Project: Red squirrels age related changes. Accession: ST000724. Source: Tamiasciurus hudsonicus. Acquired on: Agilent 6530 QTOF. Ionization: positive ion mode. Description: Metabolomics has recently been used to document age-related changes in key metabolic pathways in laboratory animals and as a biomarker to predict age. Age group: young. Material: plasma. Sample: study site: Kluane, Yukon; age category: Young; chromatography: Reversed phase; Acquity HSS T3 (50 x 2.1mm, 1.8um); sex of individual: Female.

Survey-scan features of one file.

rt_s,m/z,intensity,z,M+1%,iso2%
31,110.009,8.0e4,-,-,-
31,151.035,3.4e4,1,19,16
32,203.223,7.9e4,1,12,-
32,147.113,2.6e4,-,-,-
32,133.097,2.0e4,-,-,-
32,146.165,2.2e5,1,8,-
33,974.813,2.9e4,1,17,-
34,226.952,4.6e5,1,3,1
34,90.977,1.8e5,1,2,-
34,158.964,1.4e5,1,3,1
34,430.915,1.2e5,-,-,-
34,362.927,9.6e4,1,6,2
34,702.864,7.2e4,-,-,-
34,498.902,7.0e4,-,-,-
34,566.889,6.6e4,1,8,3
34,838.838,6.5e4,1,13,-
34,770.851,6.5e4,1,13,4
34,242.926,6.1e4,1,4,8
34,634.876,5.5e4,1,10,-
34,906.827,4.0e4,1,15,6
34,294.939,3.0e4,-,-,-
34,446.888,2.2e4,-,-,-
34,378.901,1.8e4,1,8,9
35,216.922,1.2e5,1,2,32
35,352.897,2.4e4,-,-,-
35,232.896,2.3e4,-,-,-
35,420.885,2.3e4,-,-,-
36,206.894,2.9e4,-,-,-
36,208.891,1.9e4,-,-,-
38,76.058,1.2e5,-,-,-
38,205.045,4.2e4,1,7,-
38,152.126,3.4e4,-,-,-
38,176.082,3.0e4,1,9,-
38,198.063,3.0e4,-,-,-
38,104.088,2.9e4,-,-,-
39,61.024,3.3e5,1,2,-
39,140.047,3.8e4,-,-,-
39,121.051,3.5e4,-,-,-
39,193.133,2.6e5,1,9,-
39,257.126,1.2e5,-,-,-
40,154.037,2.8e4,-,-,-
44,162.109,2.9e4,1,9,-
44,61.037,2.1e4,-,-,-
52,135.004,2.1e4,-,-,-
54,118.087,7.0e5,1,6,1
54,72.082,5.5e5,1,5,-
56,204.123,2.4e5,1,11,1
56,130.050,1.2e5,1,7,-
56,152.037,4.2e4,-,-,-
58,130.084,8.3e4,1,8,-
60,150.059,3.9e5,1,7,-
60,159.028,6.4e4,1,7,-
60,133.033,6.3e4,1,7,-
60,104.053,3.7e4,1,6,5
60,295.067,3.0e4,1,14,-
63,146.118,2.1e4,-,-,-
66,123.057,6.4e4,-,-,-
66,137.047,3.2e5,1,7,-
67,404.177,6.6e4,1,24,8
67,194.080,1.8e4,2,24,-
73,130.053,8.2e4,1,7,-
75,129.054,1.3e5,-,-,-
75,290.136,1.9e4,-,-,-
78,153.041,7.4e4,1,14,3
81,182.081,6.3e5,1,10,1
81,165.055,1.0e5,1,10,-
81,136.076,4.8e4,-,-,-
92,132.102,2.7e6,1,7,1
92,86.097,1.2e6,1,5,-
92,291.070,3.4e4,1,14,-
92,154.083,3.2e4,1,9,-
92,559.151,1.9e4,1,26,-
99,218.139,1.0e5,1,11,2
103,131.075,1.5e5,-,-,-
109,160.076,1.1e5,1,11,-
109,445.184,7.3e4,1,26,-
109,177.102,7.2e4,1,12,-
109,268.104,6.1e4,-,-,-
110,153.065,6.3e4,-,-,-
112,284.099,1.9e4,1,14,-
113,137.046,2.9e5,1,7,1
113,269.089,1.1e5,1,13,2
113,537.169,2.2e4,1,27,-
113,559.151,3.9e4,1,27,6
115,162.059,5.8e5,1,7,4
128,141.958,1.9e4,-,-,-
134,209.092,7.2e4,1,12,13
134,192.066,2.1e4,-,-,-
140,173.078,2.5e4,1,8,-
154,166.052,2.7e6,1,10,1
154,120.048,6.0e5,1,9,-
154,149.026,2.4e4,1,10,4
155,188.033,3.4e4,1,13,-
165,141.959,2.0e4,-,-,-
174,247.025,2.5e4,1,10,7
178,232.155,4.0e4,1,14,-
203,242.100,2.8e4,1,11,-
203,220.118,5.8e4,1,10,2
220,229.074,2.3e4,1,13,-
221,205.097,2.1e6,1,14,52
